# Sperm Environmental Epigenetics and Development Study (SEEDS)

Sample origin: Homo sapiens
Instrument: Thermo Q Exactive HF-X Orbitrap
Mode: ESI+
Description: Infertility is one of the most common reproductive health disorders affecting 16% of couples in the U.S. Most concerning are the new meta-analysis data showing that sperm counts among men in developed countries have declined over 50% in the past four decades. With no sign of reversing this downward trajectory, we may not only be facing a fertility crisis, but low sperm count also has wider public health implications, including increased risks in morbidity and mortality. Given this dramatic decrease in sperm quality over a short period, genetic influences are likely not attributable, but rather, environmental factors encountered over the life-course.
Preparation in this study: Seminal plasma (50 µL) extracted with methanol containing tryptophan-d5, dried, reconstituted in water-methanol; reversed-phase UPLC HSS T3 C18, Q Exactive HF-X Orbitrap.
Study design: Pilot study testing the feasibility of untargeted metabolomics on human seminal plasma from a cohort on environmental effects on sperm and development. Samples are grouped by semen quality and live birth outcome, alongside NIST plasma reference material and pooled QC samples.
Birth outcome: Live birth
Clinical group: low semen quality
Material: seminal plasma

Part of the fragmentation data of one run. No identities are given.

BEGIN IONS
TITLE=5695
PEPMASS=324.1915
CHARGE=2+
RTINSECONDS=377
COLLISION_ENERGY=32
265.1052 100
84.0813 21
315.1370 11
123.8309 8
86.0954 7
71.0105 7
191.7998 7
75.0398 6
END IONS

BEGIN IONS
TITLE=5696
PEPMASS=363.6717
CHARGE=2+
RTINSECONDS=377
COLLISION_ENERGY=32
86.0965 100
612.2806 25
87.1001 21
188.0710 13
499.1945 11
555.2562 8
171.1130 8
611.2827 7
498.1926 7
613.2759 6
370.1335 6
371.1393 5
298.1264 5
595.2577 5
284.1282 5
332.1579 4
324.1299 4
143.1191 4
132.1032 3
355.1638 3
500.1949 3
205.0938 3
172.1173 3
554.2597 3
84.0450 3
594.2578 3
353.1231 3
454.1697 3
242.0770 3
453.1838 3
442.1772 2
481.1851 2
325.1258 2
352.1264 2
354.6678 2
84.0813 2
END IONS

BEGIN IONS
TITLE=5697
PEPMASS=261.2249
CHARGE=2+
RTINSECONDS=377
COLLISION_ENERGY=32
252.7119 100
261.2249 60
253.2135 27
112.1122 25
393.3123 23
58.0655 20
84.0809 19
252.2053 11
224.1830 10
215.1775 8
464.3842 8
394.3187 6
201.1807 5
376.2839 5
303.2320 5
98.0969 4
144.1278 3
215.6796 3
214.1689 2
224.6838 2
336.2503 2
207.1385 2
129.1391 2
465.3869 2
447.3628 2
171.1186 2
392.2980 2
243.7052 2
99.0802 2
70.0653 1
200.1708 1
189.1283 1
321.2435 1
72.0806 1
75.0919 1
113.1152 1
END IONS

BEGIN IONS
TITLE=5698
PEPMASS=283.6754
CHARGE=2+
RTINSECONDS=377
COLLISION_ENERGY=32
60.0447 100
461.3017 62
479.3120 51
274.6709 32
434.2906 19
265.6659 15
462.3066 14
275.1710 13
301.0577 13
480.3175 11
416.2814 11
251.6701 8
501.2972 7
237.1624 5
256.6610 5
84.0808 4
268.9828 4
435.3018 4
350.2290 4
266.1682 4
242.6647 4
332.2236 4
286.0109 3
156.0773 3
204.1029 3
218.6342 3
216.1729 3
110.0716 3
443.2950 3
70.0292 3
283.6759 2
81.0700 2
415.3103 2
97.4425 2
138.0144 2
108.0799 2
END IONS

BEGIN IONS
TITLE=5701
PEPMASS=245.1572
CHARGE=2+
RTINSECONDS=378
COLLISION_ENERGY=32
236.1522 100
227.0852 50
245.1569 42
214.1576 34
158.1140 30
236.6534 25
180.1075 21
167.1174 18
70.0653 18
114.1026 15
187.1152 14
145.0866 13
223.1629 12
227.1456 11
69.0701 11
112.0874 10
214.6599 8
116.0847 7
132.0791 7
175.1194 7
189.1117 6
183.9129 6
120.0808 6
113.0344 5
149.1077 5
194.1228 5
171.1027 4
123.0919 4
158.6140 4
133.0870 4
138.0790 4
81.0700 4
87.0792 4
72.0806 4
170.1130 4
157.1031 4
END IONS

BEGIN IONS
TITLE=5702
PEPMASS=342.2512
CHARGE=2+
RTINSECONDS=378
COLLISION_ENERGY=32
110.0714 100
159.0918 75
213.0981 70
86.0964 62
397.1829 50
84.0444 45
70.0652 26
312.1665 26
237.1345 24
334.6792 22
112.0870 22
130.0655 17
115.0867 14
166.0610 13
170.0598 12
510.2672 11
102.0550 11
132.0809 11
369.1887 10
187.0865 10
241.1198 10
482.2727 10
195.0846 9
72.0807 8
220.1073 8
199.0946 8
398.1832 7
189.5998 6
335.1801 6
277.1287 6
498.2461 5
209.1395 5
138.0663 5
384.2198 5
269.1244 5
160.0962 5
END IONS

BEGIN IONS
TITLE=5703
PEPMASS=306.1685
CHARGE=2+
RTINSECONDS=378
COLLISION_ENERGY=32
130.0501 100
417.3105 45
84.0443 43
86.0966 30
148.0600 25
110.0717 17
213.0993 17
435.3202 14
418.3116 13
273.6828 13
84.0812 12
226.0860 12
102.0558 11
233.1618 10
334.2404 10
427.2926 9
287.6809 9
352.2494 8
399.3024 8
498.2485 7
255.6667 7
264.6769 6
200.1528 6
400.3002 6
141.1011 5
462.3270 5
131.0549 5
215.9560 5
291.9349 5
249.0879 5
318.0411 5
247.1567 5
130.0720 5
114.6372 4
132.2669 4
END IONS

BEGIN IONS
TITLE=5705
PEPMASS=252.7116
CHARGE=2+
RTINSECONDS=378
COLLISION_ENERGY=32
252.7116 100
112.1122 30
393.3120 23
84.0810 20
215.1768 10
224.1810 8
58.0652 5
201.1808 5
394.3129 5
84.9598 4
120.0810 4
376.2861 4
144.1281 3
207.9793 3
237.9072 3
238.9915 3
110.0968 3
70.0653 3
303.2311 2
113.1154 2
224.6846 2
99.0802 2
95.0856 2
98.0961 2
302.8239 2
148.9241 2
167.1311 2
208.9769 2
72.9469 2
71.0851 2
END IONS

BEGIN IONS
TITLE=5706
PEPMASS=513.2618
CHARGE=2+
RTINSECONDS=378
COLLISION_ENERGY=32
110.0715 100
513.2625 83
213.0983 36
813.4274 16
785.4307 11
475.7458 10
714.3591 9
159.0929 9
504.2563 9
415.1942 9
72.0809 9
461.7494 6
130.0657 6
504.7545 5
814.4286 5
195.0865 5
241.0820 5
112.0873 4
476.2460 4
686.3623 4
115.0866 4
111.0753 4
84.0444 3
83.0604 3
380.1536 3
528.2822 3
786.4370 3
448.7377 3
86.0964 3
397.1816 3
715.3598 3
93.0451 3
138.0670 3
102.0550 3
462.2495 3
398.1665 2
END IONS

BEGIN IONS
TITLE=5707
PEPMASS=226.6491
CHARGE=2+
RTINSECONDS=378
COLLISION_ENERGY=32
228.9964 100
84.9592 50
212.9499 43
84.0805 31
90.9763 31
127.1228 29
226.6494 29
229.0464 27
210.9915 26
213.0013 20
159.0127 19
148.0364 18
180.0760 18
217.6483 16
135.5837 16
230.0125 16
136.0859 14
182.9892 14
81.0699 14
132.9032 13
54.0740 13
111.5696 13
84.9695 12
END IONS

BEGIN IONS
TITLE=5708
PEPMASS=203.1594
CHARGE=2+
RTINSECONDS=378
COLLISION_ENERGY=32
129.1389 100
112.1123 58
188.9994 19
159.1146 14
72.0809 11
145.1180 8
170.9912 7
84.9594 7
185.0060 5
333.2555 4
84.0816 4
126.0545 4
55.0544 3
316.2275 3
189.9730 3
138.1097 3
58.0654 3
161.0121 3
144.9979 3
144.1091 2
160.9096 2
164.1266 2
159.6215 2
134.0586 2
150.1088 2
219.5475 2
274.8907 2
69.0715 2
END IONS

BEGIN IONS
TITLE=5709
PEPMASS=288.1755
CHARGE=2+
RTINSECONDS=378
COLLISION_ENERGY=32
130.0503 100
417.3118 39
84.0448 31
226.6481 20
99.0442 18
302.7799 16
84.0812 16
88.0397 15
418.3134 13
105.4502 11
257.5441 9
END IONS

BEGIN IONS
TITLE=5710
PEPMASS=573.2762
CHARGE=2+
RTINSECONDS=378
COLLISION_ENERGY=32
110.0716 100
120.0807 82
84.0446 74
129.1025 67
84.0808 50
86.0964 35
101.0711 25
136.0768 23
159.0771 18
746.3622 18
532.2789 17
235.1207 17
647.3044 17
301.1188 16
87.0553 16
121.0839 15
187.0723 11
156.0764 11
147.0774 11
568.2946 11
111.0744 10
531.2843 10
141.0658 10
216.0995 10
567.2859 9
102.0546 9
400.1834 9
372.1905 8
240.1321 8
129.0676 8
227.1396 8
186.1245 8
112.0878 7
506.2458 7
273.1331 7
130.0496 7
END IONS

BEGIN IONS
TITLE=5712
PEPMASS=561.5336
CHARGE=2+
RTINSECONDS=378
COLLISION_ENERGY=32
159.0767 100
141.0660 88
747.8873 85
748.3770 63
84.0446 61
129.1024 55
187.0725 52
102.0550 48
136.0758 38
182.0818 32
748.8687 30
84.0809 30
101.0711 27
110.0716 25
124.0394 24
753.3903 24
86.0966 23
165.0551 21
96.0445 18
355.1656 16
240.1336 15
239.1510 13
967.4950 13
226.1209 11
657.3430 11
754.3922 11
852.4593 11
739.3682 10
750.3806 10
690.3665 10
272.1233 9
244.1308 9
643.3303 8
120.0814 8
749.3550 8
666.3525 8
END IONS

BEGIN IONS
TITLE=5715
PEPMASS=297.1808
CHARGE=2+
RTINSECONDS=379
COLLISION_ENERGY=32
299.0621 100
281.0516 29
283.0303 19
130.0504 15
265.0204 10
417.3117 9
297.1800 8
226.6496 8
84.0446 7
300.0616 6
267.0002 4
148.0612 4
73.0470 4
87.0556 3
299.1412 3
334.2372 3
479.3083 3
84.0814 3
235.6554 2
298.9807 2
258.6586 2
418.3145 2
102.0555 2
209.1294 2
282.0522 2
273.6808 2
225.0445 2
217.6423 2
285.0458 2
279.1678 2
591.4049 2
218.1374 1
245.1718 1
227.1519 1
249.6502 1
99.0082 1
END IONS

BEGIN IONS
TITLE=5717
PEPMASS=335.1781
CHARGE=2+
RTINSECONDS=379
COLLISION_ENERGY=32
159.0921 100
397.1836 38
86.0964 31
84.0450 21
132.0809 20
112.0871 16
482.2710 15
115.0864 14
70.0652 12
160.0965 12
261.0595 11
312.1735 11
510.2689 8
159.1207 8
325.6675 8
326.1714 7
398.1848 6
299.1936 6
216.2526 5
302.7492 5
369.1982 5
219.0159 5
157.3212 5
53.7329 5
84.0815 5
104.6698 4
END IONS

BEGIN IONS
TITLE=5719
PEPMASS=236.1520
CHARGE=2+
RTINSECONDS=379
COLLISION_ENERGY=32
236.1524 100
158.1141 32
214.1572 29
223.0639 22
180.1072 21
145.0868 18
114.1025 17
70.0654 16
187.1136 15
112.0870 10
227.1479 10
69.0698 9
116.0840 8
222.9750 7
192.9646 7
158.6144 7
194.1229 7
214.6596 7
179.1185 6
149.1070 6
175.1202 6
138.0774 6
157.1034 5
165.1205 5
133.0877 5
132.0804 4
123.0921 4
119.0685 4
201.1170 4
107.0524 4
207.0701 4
221.9796 4
170.1136 4
87.0791 3
137.0896 3
205.1520 3
END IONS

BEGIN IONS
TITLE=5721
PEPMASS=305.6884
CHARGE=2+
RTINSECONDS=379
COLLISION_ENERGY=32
130.0500 100
417.3104 53
84.0446 50
148.0610 23
218.8691 22
435.3221 21
220.8849 20
84.0807 20
334.2395 17
202.8734 15
287.6795 14
102.0552 14
255.6695 14
110.0730 13
233.1585 13
219.8720 12
112.1110 12
418.3160 11
273.6837 10
287.1653 10
400.2858 9
296.1746 9
296.6846 9
273.1793 8
462.3300 8
85.0290 8
590.4725 8
100.7411 7
124.5875 7
113.0135 7
END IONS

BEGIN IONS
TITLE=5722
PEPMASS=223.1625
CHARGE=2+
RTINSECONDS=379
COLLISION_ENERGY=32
225.0430 100
227.0218 10
207.0325 8
223.1622 4
209.0116 3
226.0435 2
225.0853 2
214.1585 1
225.1214 1
END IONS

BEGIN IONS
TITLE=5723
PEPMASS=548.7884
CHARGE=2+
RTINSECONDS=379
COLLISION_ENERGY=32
539.7834 100
110.0715 68
540.2848 61
548.7888 58
129.1022 38
84.0444 34
84.0808 27
531.2724 26
147.0765 18
86.0964 18
209.0935 18
136.0746 17
88.0399 14
487.7439 13
527.2841 11
442.2675 11
130.0505 11
836.4179 10
101.0711 10
184.1088 9
87.0555 9
310.1408 8
531.7665 8
195.0866 7
226.1197 6
201.1245 6
167.0908 6
393.2506 5
854.4154 5
522.7531 5
539.5969 5
522.2674 5
129.0671 5
530.7812 5
209.1346 4
301.1306 4
END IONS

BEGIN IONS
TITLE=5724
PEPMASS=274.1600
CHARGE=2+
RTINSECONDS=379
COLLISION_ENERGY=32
242.1518 100
265.1546 98
256.1497 88
233.1464 68
265.6577 29
256.6514 26
242.6534 26
110.0713 20
233.6488 17
184.1113 14
224.1420 12
193.1167 11
186.1087 10
219.1505 10
156.0778 9
247.1455 9
207.1135 8
209.1126 7
216.1171 7
259.9042 7
167.0917 7
274.1624 6
163.1064 6
60.0446 5
121.0284 5
170.1131 5
198.1075 5
167.0346 4
69.0702 4
242.2073 4
177.1029 4
175.1082 4
183.9090 4
55.0551 4
200.1050 4
260.8981 3
END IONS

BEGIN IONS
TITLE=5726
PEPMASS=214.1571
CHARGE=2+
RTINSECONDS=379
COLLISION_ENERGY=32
183.9124 100
214.1586 77
201.9221 37
203.9368 23
168.9257 18
158.1136 13
111.0753 13
185.9280 12
217.9566 11
123.0925 8
219.9342 8
186.9357 7
199.9448 5
110.0712 5
55.9348 5
141.0009 5
230.6130 5
349.4886 5
116.0847 5
179.6175 5
END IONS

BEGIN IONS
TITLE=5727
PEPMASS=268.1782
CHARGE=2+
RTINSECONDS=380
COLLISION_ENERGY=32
245.1754 100
268.1805 56
245.6777 29
236.1683 25
461.3031 12
110.0713 11
415.2935 8
236.6679 6
253.8798 6
227.1645 5
237.6762 5
151.8275 5
81.3787 4
103.3158 4
177.1415 4
END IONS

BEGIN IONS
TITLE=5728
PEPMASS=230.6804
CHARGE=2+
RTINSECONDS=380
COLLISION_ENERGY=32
222.1684 100
217.0341 82
213.1616 78
84.9600 48
170.9147 45
199.0246 44
198.9847 38
112.1123 38
72.0809 37
222.6697 36
188.9256 34
185.0071 30
84.0812 27
174.9024 25
216.9201 25
144.9978 24
403.2952 23
171.0144 22
203.0173 22
199.1476 21
116.0707 21
234.0643 20
187.9285 19
433.2785 17
99.5630 15
213.6602 15
101.2218 15
END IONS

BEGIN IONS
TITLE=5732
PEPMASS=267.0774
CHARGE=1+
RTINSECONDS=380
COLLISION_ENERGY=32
267.0745 100
120.0813 50
215.7958 31
135.0816 25
148.8217 22
145.1010 21
END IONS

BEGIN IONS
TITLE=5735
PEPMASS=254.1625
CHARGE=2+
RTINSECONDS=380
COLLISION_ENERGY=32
236.1528 100
245.1573 46
214.1567 44
223.1624 28
158.1134 22
236.6536 22
167.1166 19
245.6599 12
180.1087 10
187.1161 9
70.0652 8
114.1026 8
214.6604 8
145.0855 8
116.0842 7
112.0867 6
205.1532 6
236.0992 6
196.1217 5
201.1136 5
149.1094 5
189.1139 5
324.7923 5
171.5089 4
54.5504 3
54.5356 3
END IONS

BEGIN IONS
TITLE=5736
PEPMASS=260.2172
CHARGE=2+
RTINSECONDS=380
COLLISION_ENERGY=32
251.7040 100
84.0808 29
112.1124 29
252.2048 28
391.2962 28
58.0656 22
85.0284 20
214.1703 17
76.0395 12
415.2930 11
227.9361 11
223.1762 10
213.9607 9
183.9137 9
201.1133 9
462.3708 7
185.9285 6
392.2984 6
98.0969 6
203.9401 6
205.1228 5
231.9710 5
214.6717 5
213.9198 4
138.6259 4
148.1128 4
199.1490 4
252.7126 4
71.0857 4
99.0809 4
157.1177 4
168.9250 4
461.3033 4
416.3000 3
70.0657 3
334.2322 3
END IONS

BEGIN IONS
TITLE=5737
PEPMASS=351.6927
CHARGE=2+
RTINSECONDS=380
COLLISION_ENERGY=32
110.0715 100
72.0807 57
336.9295 44
86.0964 40
351.6973 39
70.0647 35
84.0442 33
218.8685 30
84.0806 27
295.1494 24
302.7533 22
539.5327 22
110.6321 21
52.1916 18
END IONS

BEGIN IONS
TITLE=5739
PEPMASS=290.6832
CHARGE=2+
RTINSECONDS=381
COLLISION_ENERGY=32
74.0602 100
479.3113 76
461.3017 48
125.9359 40
84.0445 27
56.0498 26
281.6786 23
218.8673 22
434.2896 22
480.3190 19
272.6730 16
462.3035 13
84.0812 9
416.2820 8
211.0707 8
58.0657 7
220.8844 7
282.1832 7
237.1637 7
290.6824 6
435.2979 6
208.8848 6
126.9431 5
66.6639 4
93.0957 4
121.8230 3
END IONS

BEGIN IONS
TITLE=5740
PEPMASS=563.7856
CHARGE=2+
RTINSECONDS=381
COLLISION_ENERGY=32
110.0714 100
563.7858 92
213.0984 40
914.4783 16
886.4807 10
815.4031 9
526.2696 9
159.0925 8
203.1028 8
516.2418 8
231.0973 7
915.4782 6
130.0659 6
512.2731 5
84.0446 5
526.7708 5
448.7398 5
195.0868 5
787.4076 4
251.1119 4
86.0967 4
269.1229 4
112.0879 4
887.4774 4
111.0748 4
83.0606 4
93.0450 3
629.3239 3
816.4095 3
138.0670 3
312.1667 3
554.7736 3
512.7762 2
286.1525 2
214.1006 2
601.3289 2
END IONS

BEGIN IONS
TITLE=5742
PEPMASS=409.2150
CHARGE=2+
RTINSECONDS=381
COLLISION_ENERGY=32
70.0653 100
409.2126 85
360.6892 55
623.3164 48
126.0556 29
526.2617 23
98.0601 23
361.1905 18
720.3784 16
312.1618 14
624.3177 13
195.1127 12
429.2094 10
110.0713 10
167.1172 9
136.0763 9
213.1223 6
84.0440 6
312.6613 6
407.2246 5
332.1526 5
695.8099 4
601.3231 4
310.1781 4
527.2632 4
90.0432 4
128.7512 3
504.2818 3
END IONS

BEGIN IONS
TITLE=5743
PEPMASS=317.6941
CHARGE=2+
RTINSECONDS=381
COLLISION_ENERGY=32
110.0716 100
299.6830 91
308.6869 41
156.0771 38
284.1712 36
321.0336 34
84.0804 28
309.1881 27
266.1624 24
300.1922 23
129.1027 15
147.1156 15
152.0566 14
81.0697 12
299.1973 12
573.3024 11
136.2935 11
113.9550 10
65.8330 10
130.0502 10
138.0664 9
END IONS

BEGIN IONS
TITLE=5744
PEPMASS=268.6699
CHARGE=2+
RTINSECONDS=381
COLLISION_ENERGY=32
245.1742 100
76.0392 94
415.2946 90
84.0809 79
302.7824 63
81.0698 61
136.0623 49
236.1705 43
213.1505 37
129.1363 37
250.1492 36
112.1131 36
461.2913 35
186.8093 35
50.8144 31
END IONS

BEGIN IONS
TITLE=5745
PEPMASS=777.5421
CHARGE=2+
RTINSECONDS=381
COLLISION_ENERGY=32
1002.4713 100
1001.9683 96
668.3182 82
668.6517 79
110.0715 65
197.1289 58
1002.9702 51
187.1444 48
215.1394 48
310.2119 43
668.9846 42
129.1024 42
147.0766 37
706.3451 33
706.0134 32
136.0758 23
130.0502 20
706.6781 19
1003.4728 17
142.1228 15
216.0976 14
669.3182 11
157.0971 11
1059.0067 10
295.1388 10
953.9478 9
310.1364 9
953.4513 8
638.3475 8
258.1086 8
1058.5066 8
223.1095 8
311.2146 8
707.0159 7
198.1285 7
226.1201 7
END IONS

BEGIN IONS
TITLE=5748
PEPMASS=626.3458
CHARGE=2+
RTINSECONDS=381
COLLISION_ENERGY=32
201.1237 100
110.0715 93
101.0711 25
129.1023 22
752.7038 14
229.1182 14
753.0398 12
202.1271 12
141.1023 12
183.1131 12
88.0394 11
752.3700 11
132.1019 11
158.0924 10
156.1021 9
752.0439 9
753.3748 8
87.0555 8
715.3679 8
758.0538 7
758.3890 7
266.1608 7
251.1512 7
186.0872 7
129.0678 7
245.1883 7
746.3913 6
621.3154 6
757.7236 6
237.1276 6
343.1623 6
753.7043 6
564.7736 5
141.0662 5
111.0747 5
747.0226 5
END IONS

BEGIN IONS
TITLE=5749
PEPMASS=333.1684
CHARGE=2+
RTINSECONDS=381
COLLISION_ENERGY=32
152.0570 100
292.1576 61
324.1655 42
123.0435 34
310.1669 30
301.1628 29
165.0548 29
84.0804 27
119.0489 25
147.0436 24
314.2099 22
315.1606 21
350.2323 19
112.1139 19
315.6636 19
137.0970 16
107.0493 14
301.6569 14
302.6414 13
91.2236 12
87.4421 11
END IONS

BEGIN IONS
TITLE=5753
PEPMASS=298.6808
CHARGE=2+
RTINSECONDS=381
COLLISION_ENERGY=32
301.0592 100
281.0512 68
283.0378 32
284.0308 29
282.0547 28
285.0278 17
266.0224 15
265.0211 10
73.0464 7
267.0113 7
91.0573 6
302.7635 5
189.1283 4
52.2319 3
300.9853 3
END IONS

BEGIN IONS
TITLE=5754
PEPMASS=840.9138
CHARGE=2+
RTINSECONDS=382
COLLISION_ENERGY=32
826.4037 100
826.7401 83
827.0703 56
835.4114 42
820.7356 39
835.0726 38
811.7231 34
129.1025 34
820.3894 30
836.0724 26
812.0552 25
821.0754 25
827.4046 24
1012.4530 20
754.0275 19
812.4077 19
805.7281 19
902.4734 18
835.7456 18
718.2542 18
831.4271 16
201.1244 16
806.0618 16
806.3838 16
823.4187 16
829.4142 16
804.9085 15
824.4111 14
801.7238 14
209.1401 13
1061.9946 13
402.1737 13
811.4039 12
795.3881 12
828.4470 11
237.1302 11
END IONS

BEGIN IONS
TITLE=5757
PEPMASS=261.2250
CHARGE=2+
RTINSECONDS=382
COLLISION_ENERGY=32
252.7116 100
261.2246 66
253.2131 29
112.1122 26
393.3112 25
84.0810 21
58.0654 20
224.1833 10
252.2063 10
215.1779 9
464.3842 8
201.1793 5
376.2846 5
303.2302 5
394.3105 4
144.1282 4
98.0965 4
336.2547 3
252.7740 3
321.2415 3
86.0961 3
243.7061 2
252.6495 2
215.6795 2
129.1379 2
75.0913 2
167.1306 2
207.1386 2
171.1171 2
161.1315 2
447.3503 2
201.6811 2
110.0967 2
224.6849 2
99.0797 2
70.0656 2
END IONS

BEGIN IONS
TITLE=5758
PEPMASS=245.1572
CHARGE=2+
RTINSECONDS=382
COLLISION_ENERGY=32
86.0966 100
113.0346 19
120.0805 19
70.0655 18
183.9132 14
218.8680 10
132.1030 7
164.8996 6
220.8846 6
217.9540 6
104.1071 5
213.9584 5
136.9048 5
217.1357 4
202.8744 4
203.9381 4
102.9477 4
95.4769 3
281.7438 3
172.6426 3
62.7351 3
108.2300 3
END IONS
